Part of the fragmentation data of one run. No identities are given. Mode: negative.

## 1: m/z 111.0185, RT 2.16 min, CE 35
> 51.028;20
> 53.982;21
> 63.022;24
> 71.042;26
> 83.049;35
> 111.018;100

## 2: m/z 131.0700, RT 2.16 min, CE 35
> 62.871;3
> 72.991;7
> 115.919;100

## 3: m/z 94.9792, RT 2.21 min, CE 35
> 76.969;100
> 94.979;84

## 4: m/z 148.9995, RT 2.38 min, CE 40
> 78.958;94
> 79.956;3
> 96.968;4
> 149.000;100

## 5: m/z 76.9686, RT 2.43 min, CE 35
> 59.966;1
> 76.969;100

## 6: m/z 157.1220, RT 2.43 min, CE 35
> 105.058;2
> 113.059;8
> 113.096;2
> 157.122;100

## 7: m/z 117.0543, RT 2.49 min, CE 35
> 59.012;22
> 60.992;7
> 71.049;49
> 73.028;84
> 99.924;98
> 117.054;100

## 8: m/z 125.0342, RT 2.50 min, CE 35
> 96.959;84
> 125.034;100

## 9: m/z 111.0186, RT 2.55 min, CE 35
> 79.725;19
> 93.287;24
> 111.019;100

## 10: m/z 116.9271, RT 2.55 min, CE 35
> 59.012;6
> 60.992;3
> 71.049;7
> 73.028;16
> 87.044;5
> 99.007;2
> 99.924;24
> 116.927;100

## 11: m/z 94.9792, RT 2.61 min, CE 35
> 76.969;100
> 94.979;83

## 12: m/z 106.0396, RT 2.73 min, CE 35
> 64.018;9
> 65.013;14
> 66.897;3
> 106.040;100

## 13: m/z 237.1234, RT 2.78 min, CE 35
> 68.881;2
> 94.927;2
> 134.168;2
> 166.053;3
> 193.134;16
> 237.124;100

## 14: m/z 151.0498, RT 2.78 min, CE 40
> 121.014;26
> 136.015;100
> 151.049;45

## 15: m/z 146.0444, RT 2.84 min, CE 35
> 50.933;15
> 63.971;14
> 68.027;18
> 74.023;31
> 102.055;74
> 146.044;100

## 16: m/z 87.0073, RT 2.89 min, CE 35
> 51.006;8
> 69.997;8
> 87.007;100

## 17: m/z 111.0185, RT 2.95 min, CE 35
> 51.460;6
> 54.230;6
> 62.568;7
> 65.672;7
> 66.416;6
> 76.866;8
> 85.796;7
> 111.018;100

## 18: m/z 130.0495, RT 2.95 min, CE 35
> 58.028;14
> 88.039;100
> 130.049;15

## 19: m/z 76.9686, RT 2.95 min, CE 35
> 75.961;7
> 76.969;100

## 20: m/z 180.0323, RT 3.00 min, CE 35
> 72.992;27
> 74.995;27
> 119.049;49
> 135.044;76
> 136.081;14
> 163.039;100

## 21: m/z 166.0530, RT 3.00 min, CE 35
> 79.956;43
> 80.964;4
> 102.055;1
> 106.979;3
> 124.006;1
> 166.053;100

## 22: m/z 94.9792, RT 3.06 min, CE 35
> 76.969;100
> 94.979;83

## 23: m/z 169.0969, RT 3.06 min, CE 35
> 71.012;9
> 86.089;2
> 112.032;3
> 125.096;7
> 150.988;8
> 169.097;100

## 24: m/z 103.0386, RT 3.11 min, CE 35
> 59.012;100
> 73.028;2
> 103.039;28

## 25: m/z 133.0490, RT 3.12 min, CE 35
> 71.012;9
> 74.985;3
> 87.007;6
> 91.049;13
> 115.919;100
> 133.049;39

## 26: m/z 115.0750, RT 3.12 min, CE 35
> 56.939;4
> 70.047;4
> 71.012;27
> 71.049;22
> 97.029;5
> 115.075;100

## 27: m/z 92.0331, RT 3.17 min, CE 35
> 65.013;1
> 74.022;3
> 90.017;2
> 92.033;100

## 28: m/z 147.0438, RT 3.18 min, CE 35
> 59.012;84
> 61.987;66
> 63.968;41
> 85.011;50
> 137.043;49
> 147.044;100

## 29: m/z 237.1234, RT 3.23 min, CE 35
> 89.029;2
> 123.041;2
> 165.886;2
> 170.844;2
> 181.946;2
> 193.133;13
> 195.840;2
> 215.778;2
> 237.124;100

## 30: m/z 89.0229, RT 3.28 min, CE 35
> 71.012;3
> 87.007;3
> 89.023;100

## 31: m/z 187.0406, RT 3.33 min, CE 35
> 71.012;3
> 114.023;2
> 115.019;51
> 187.040;100

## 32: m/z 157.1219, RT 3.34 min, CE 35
> 51.022;2
> 113.060;14
> 113.095;3
> 130.040;3
> 142.880;2
> 157.122;100

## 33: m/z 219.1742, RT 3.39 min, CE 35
> 77.895;1
> 79.956;2
> 80.964;2
> 124.014;1
> 139.039;5
> 157.076;8
> 219.174;100

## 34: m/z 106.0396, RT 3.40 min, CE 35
> 61.019;3
> 64.018;7
> 65.013;14
> 90.916;2
> 102.972;3
> 106.040;100

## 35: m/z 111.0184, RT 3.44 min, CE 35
> 68.505;1
> 69.751;1
> 83.013;2
> 87.008;3
> 111.019;100

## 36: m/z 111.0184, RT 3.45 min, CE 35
> 51.464;10
> 68.994;100
> 69.033;16
> 76.126;11
> 92.971;10

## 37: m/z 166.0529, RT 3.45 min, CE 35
> 79.956;42
> 80.964;3
> 106.979;2
> 124.006;1
> 166.053;100

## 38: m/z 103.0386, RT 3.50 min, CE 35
> 59.012;40
> 73.028;100
> 103.039;29

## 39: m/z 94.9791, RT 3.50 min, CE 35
> 76.969;100
> 94.979;84

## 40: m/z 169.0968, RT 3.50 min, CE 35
> 71.012;5
> 80.004;4
> 86.969;4
> 125.096;14
> 169.097;100

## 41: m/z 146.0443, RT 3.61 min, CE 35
> 58.028;25
> 74.023;40
> 102.055;98
> 105.045;15
> 146.044;100

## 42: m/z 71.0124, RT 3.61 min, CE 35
> 50.744;2
> 52.769;2
> 68.480;2
> 71.012;100

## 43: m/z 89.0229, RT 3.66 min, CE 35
> 70.063;1
> 71.012;3
> 87.007;2
> 89.023;100

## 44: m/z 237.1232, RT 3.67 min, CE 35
> 60.926;2
> 74.023;4
> 107.049;4
> 137.070;2
> 150.126;3
> 193.133;15
> 237.124;100

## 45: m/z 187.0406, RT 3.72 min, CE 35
> 71.012;3
> 114.023;2
> 115.019;50
> 141.989;2
> 187.040;100

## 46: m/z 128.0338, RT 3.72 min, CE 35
> 69.964;2
> 82.028;4
> 86.023;2
> 100.039;2
> 128.034;100

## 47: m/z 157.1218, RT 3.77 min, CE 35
> 57.058;2
> 73.028;6
> 79.030;2
> 95.048;2
> 113.059;10
> 130.040;3
> 147.146;2
> 157.122;100

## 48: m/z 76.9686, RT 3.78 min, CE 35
> 59.966;1
> 76.969;100

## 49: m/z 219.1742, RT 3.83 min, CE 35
> 61.987;1
> 73.028;1
> 101.071;1
> 103.077;1
> 123.005;1
> 157.076;13
> 157.088;2
> 219.174;100

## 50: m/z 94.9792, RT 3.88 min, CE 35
> 76.969;100
> 94.979;82

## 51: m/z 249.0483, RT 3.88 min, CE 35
> 61.987;100
> 93.033;12
> 137.023;13
> 164.057;13
> 164.070;8
> 175.998;6

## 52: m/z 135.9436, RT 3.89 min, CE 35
> 71.079;2
> 109.941;100
> 135.944;74

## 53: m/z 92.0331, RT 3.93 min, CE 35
> 65.013;1
> 73.924;1
> 74.023;2
> 76.983;1
> 90.017;1
> 92.033;100

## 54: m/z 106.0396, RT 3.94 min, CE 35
> 64.018;9
> 65.013;10
> 99.967;3
> 106.040;100

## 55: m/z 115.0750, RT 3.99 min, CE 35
> 59.013;8
> 71.012;32
> 71.049;21
> 97.930;5
> 115.075;100

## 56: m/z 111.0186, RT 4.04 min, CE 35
> 67.029;2
> 68.013;2
> 82.878;1
> 83.012;3
> 111.019;100

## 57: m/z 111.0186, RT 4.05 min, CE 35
> 58.606;8
> 58.897;8
> 60.490;7
> 68.994;100
> 75.132;9
> 80.228;10

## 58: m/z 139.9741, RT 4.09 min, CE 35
> 54.028;23
> 73.028;91
> 78.958;63
> 113.934;100

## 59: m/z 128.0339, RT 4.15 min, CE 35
> 82.028;3
> 84.044;1
> 128.034;100

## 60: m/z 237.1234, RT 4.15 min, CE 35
> 68.942;2
> 110.060;2
> 157.012;18
> 193.134;16
> 197.004;5
> 237.124;100

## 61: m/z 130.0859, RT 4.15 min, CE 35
> 130.041;2
> 130.086;100
> 130.106;1

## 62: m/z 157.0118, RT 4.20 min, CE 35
> 87.007;1
> 113.025;1
> 113.059;8
> 130.040;2
> 134.022;64
> 157.012;100

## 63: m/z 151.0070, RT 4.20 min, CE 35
> 57.974;5
> 92.024;15
> 118.898;2
> 123.996;4
> 131.897;1
> 136.015;4
> 151.007;100

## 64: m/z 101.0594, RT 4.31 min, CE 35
> 59.012;87
> 59.024;100
> 73.028;97
> 96.906;64

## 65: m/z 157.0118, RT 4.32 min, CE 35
> 59.012;56
> 71.012;79
> 73.028;50
> 95.049;58
> 97.065;46
> 101.023;89
> 113.059;56
> 115.075;100
> 116.897;49
> 141.869;58

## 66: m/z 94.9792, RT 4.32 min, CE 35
> 76.969;100
> 94.979;76

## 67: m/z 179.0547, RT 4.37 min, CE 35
> 75.007;100
> 87.008;17
> 90.922;24
> 94.979;15
> 97.028;19
> 108.932;21
> 114.995;14
> 144.851;16
> 161.045;21
> 179.055;84

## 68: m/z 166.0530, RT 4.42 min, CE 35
> 79.956;39
> 80.964;3
> 166.053;100

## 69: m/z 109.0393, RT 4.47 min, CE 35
> 74.102;27
> 78.957;30
> 83.013;100

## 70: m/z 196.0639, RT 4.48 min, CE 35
> 51.025;21
> 111.005;20
> 161.847;26
> 181.002;24
> 196.063;100

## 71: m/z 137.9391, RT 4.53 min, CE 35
> 73.028;100
> 78.957;29
> 113.933;35

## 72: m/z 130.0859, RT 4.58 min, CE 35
> 68.021;1
> 130.086;100

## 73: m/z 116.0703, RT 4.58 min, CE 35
> 55.050;1
> 59.984;28
> 71.012;3
> 77.999;1
> 86.023;7
> 88.039;3
> 98.024;1
> 112.881;1
> 116.070;100

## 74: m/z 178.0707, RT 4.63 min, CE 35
> 60.992;100
> 79.956;8
> 80.964;2
> 116.070;9

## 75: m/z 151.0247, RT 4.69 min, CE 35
> 63.071;4
> 90.084;4
> 108.019;22
> 121.028;4
> 136.015;11
> 151.025;100

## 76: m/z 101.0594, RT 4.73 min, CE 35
> 59.012;100
> 59.024;48
> 60.182;12
> 73.028;16
> 77.523;13
> 82.672;16

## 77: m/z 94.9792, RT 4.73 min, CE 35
> 76.969;100
> 94.979;67

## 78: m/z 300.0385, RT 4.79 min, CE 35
> 79.956;2
> 80.964;2
> 96.959;49
> 100.039;3
> 101.023;2
> 138.969;66
> 180.980;17
> 198.991;100
> 300.038;42

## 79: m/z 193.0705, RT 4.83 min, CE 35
> 57.787;81
> 70.688;73
> 78.951;97
> 99.704;80
> 166.843;89
> 191.459;100

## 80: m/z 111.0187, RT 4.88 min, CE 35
> 68.013;20
> 83.012;79
> 111.018;100

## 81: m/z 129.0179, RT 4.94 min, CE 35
> 57.033;27
> 58.992;63
> 67.018;100
> 68.994;63
> 71.012;7
> 83.012;5
> 85.028;20
> 85.065;3
> 99.007;4
> 129.018;11

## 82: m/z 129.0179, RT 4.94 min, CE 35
> 59.012;40
> 70.977;38
> 74.023;68
> 87.044;100
> 87.055;85
> 89.061;50

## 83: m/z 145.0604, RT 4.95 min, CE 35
> 56.994;45
> 71.012;10
> 73.039;19
> 83.049;10
> 88.039;100
> 101.060;25
> 101.071;62
> 115.002;9
> 118.040;16
> 145.060;78

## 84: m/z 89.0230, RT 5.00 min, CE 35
> 51.931;2
> 71.012;7
> 71.016;2
> 89.023;100

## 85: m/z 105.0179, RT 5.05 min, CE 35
> 59.012;8
> 72.992;61
> 75.007;15
> 98.023;1
> 105.018;100

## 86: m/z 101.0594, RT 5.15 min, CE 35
> 59.012;100
> 73.028;93
> 74.014;79
> 85.896;80

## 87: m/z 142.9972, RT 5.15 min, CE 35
> 56.994;47
> 71.012;69
> 75.010;24
> 83.049;88
> 85.028;45
> 88.897;26
> 101.059;100
> 115.002;47
> 118.040;84
> 127.002;42

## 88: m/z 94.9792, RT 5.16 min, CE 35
> 76.969;100
> 94.979;78

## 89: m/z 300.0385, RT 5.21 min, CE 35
> 79.956;3
> 80.964;4
> 96.959;56
> 100.039;3
> 138.969;76
> 180.980;21
> 198.991;100
> 300.039;39

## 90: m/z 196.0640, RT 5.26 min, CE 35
> 78.958;28
> 79.956;35
> 124.006;66
> 166.016;41
> 196.063;100

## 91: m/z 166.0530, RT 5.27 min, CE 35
> 79.956;36
> 80.964;3
> 166.053;100

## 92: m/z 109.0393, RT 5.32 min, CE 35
> 62.928;19
> 80.995;22
> 83.012;100
> 83.049;28

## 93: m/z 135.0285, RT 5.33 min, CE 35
> 59.012;4
> 71.012;3
> 72.992;14
> 75.007;100
> 89.023;4
> 117.018;9
> 135.028;70

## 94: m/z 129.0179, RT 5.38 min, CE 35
> 57.033;13
> 58.992;62
> 67.017;45
> 68.994;71
> 71.012;10
> 83.049;3
> 85.028;100
> 99.007;6
> 110.144;3
> 129.018;17

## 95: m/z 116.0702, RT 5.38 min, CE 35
> 59.040;1
> 116.070;100

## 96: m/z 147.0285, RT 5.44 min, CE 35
> 51.959;26
> 57.033;32
> 61.987;28
> 65.098;33
> 71.012;41
> 75.007;36
> 85.028;85
> 87.007;84
> 129.018;59
> 147.028;100

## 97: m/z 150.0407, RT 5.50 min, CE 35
> 75.941;74
> 77.378;77
> 80.076;84
> 109.196;100

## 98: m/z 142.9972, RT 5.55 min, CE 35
> 71.012;100
> 83.049;33
> 87.007;48
> 99.079;16
> 101.059;46
> 115.002;69
> 118.040;28

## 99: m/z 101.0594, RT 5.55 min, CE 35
> 52.927;32
> 55.843;34
> 57.450;34
> 57.718;33
> 59.012;100
> 73.862;33
> 83.733;35
> 96.976;35

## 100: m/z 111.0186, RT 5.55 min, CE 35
> 58.916;10
> 68.994;100
> 69.033;11
> 85.028;24

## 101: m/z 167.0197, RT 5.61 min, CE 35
> 69.008;3
> 79.956;2
> 96.019;9
> 97.003;2
> 124.014;66
> 142.024;2
> 167.020;100

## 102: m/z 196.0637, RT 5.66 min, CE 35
> 63.024;2
> 78.958;4
> 79.956;21
> 80.964;3
> 152.037;8
> 160.200;2
> 160.840;5
> 175.172;2
> 175.899;2
> 196.064;100

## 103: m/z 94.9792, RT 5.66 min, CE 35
> 76.969;100
> 94.979;71

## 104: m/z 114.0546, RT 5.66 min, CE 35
> 66.034;2
> 86.023;1
> 114.055;100

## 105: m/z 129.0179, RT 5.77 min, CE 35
> 57.033;26
> 58.992;40
> 67.018;100
> 68.994;38
> 71.012;9
> 83.012;5
> 85.028;22
> 85.065;3
> 99.007;3
> 129.017;12

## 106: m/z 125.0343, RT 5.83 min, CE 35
> 68.997;13
> 81.044;100
> 86.877;16
> 96.992;35
> 110.018;15
> 125.034;36

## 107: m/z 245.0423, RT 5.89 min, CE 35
> 78.958;38
> 96.968;3
> 116.070;2
> 152.994;100
> 171.005;50
> 188.938;8
> 204.912;4
> 206.949;5
> 245.042;45

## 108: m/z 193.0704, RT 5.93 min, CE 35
> 71.012;13
> 75.007;100
> 85.028;6
> 87.007;15
> 89.023;12
> 99.007;8
> 129.018;13
> 157.060;13
> 176.928;21
> 177.040;23

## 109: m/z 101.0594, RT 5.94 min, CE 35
> 57.033;98
> 59.013;100
> 83.977;100
> 95.096;70

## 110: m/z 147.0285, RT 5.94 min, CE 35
> 53.975;57
> 79.955;83
> 89.023;100
> 121.028;89
> 130.825;77

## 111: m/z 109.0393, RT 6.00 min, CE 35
> 61.953;7
> 71.013;13
> 83.012;100
> 90.961;8
> 92.925;10
> 92.931;8
> 106.916;9

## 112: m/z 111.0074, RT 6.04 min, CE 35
> 55.397;10
> 68.994;100
> 72.992;13
> 77.370;11
> 78.148;11
> 85.028;42
> 91.545;11

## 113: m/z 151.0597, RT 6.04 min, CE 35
> 56.344;70
> 58.551;65
> 59.946;73
> 65.589;67
> 67.342;77
> 70.935;74
> 111.703;82
> 122.036;100

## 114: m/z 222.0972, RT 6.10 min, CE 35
> 57.033;7
> 59.012;8
> 59.984;8
> 60.992;100
> 71.012;11
> 73.028;34
> 87.007;9
> 101.023;37
> 130.049;12
> 166.053;6

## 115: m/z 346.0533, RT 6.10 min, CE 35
> 78.958;11
> 87.007;100
> 100.039;59
> 123.989;6
> 134.046;6
> 182.903;6
> 211.001;7

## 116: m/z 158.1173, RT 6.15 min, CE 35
> 99.044;1
> 128.070;2
> 158.117;100

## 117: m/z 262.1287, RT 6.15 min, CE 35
> 57.033;8
> 59.012;7
> 71.012;15
> 73.028;16
> 83.012;5
> 101.023;100
> 146.081;12

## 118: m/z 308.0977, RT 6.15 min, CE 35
> 87.007;100
> 98.060;16
> 126.055;2
> 170.045;11

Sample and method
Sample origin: Mus musculus
MS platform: Thermo Q Exactive Orbitrap
Run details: genotype: wild type; material: placenta; method: HILIC, polarity switching, 13C-glucose tracing; chromatography: HILIC; SeQuant ZIC-HILIC (150 x 2.1mm,5um)
Study: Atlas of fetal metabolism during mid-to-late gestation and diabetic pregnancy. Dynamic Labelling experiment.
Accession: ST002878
